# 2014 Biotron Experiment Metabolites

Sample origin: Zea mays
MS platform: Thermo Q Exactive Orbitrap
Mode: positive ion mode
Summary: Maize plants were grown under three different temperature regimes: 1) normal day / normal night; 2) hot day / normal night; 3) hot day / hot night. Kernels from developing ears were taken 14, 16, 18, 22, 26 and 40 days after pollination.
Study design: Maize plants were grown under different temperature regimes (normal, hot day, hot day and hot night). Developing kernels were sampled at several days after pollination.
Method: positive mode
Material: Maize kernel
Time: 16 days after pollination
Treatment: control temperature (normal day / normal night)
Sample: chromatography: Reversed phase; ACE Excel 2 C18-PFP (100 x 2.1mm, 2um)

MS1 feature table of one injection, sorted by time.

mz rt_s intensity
124.0273 1 1.3e5
105.0327 1 1.3e5
188.1058 2 1.2e5
104.0375 3 4.4e5
97.0403 3 4.9e5
209.9458 4 4.0e5
91.0063 4 2.6e5
391.2838 4 2.5e5
118.0280 5 6.6e5
242.0217 5 6.5e5
145.9543 5 6.3e5
91.0092 5 6.1e5
77.0018 5 6.0e5
120.0255 5 5.7e5
113.5185 5 5.0e5
119.5273 5 4.2e5
185.9828 5 3.9e5
304.9167 5 3.5e5
100.0144 5 2.9e5
70.9918 5 2.8e5
190.9783 5 2.6e5
78.5012 5 1.9e5
208.0398 5 6.1e5
105.5201 5 5.7e5
157.9736 5 5.1e5
142.9913 5 5.0e5
163.4911 5 4.9e5
168.0165 5 4.8e5
249.9390 5 4.7e5
108.0161 5 4.6e5
267.9023 5 4.4e5
175.4915 5 4.2e5
87.0049 5 3.6e5
142.9584 5 3.3e5
223.0152 5 2.9e5
115.9646 5 2.9e5
80.0503 5 2.8e5
77.5008 5 2.5e5
147.0310 5 6.7e5
172.9567 5 6.2e5
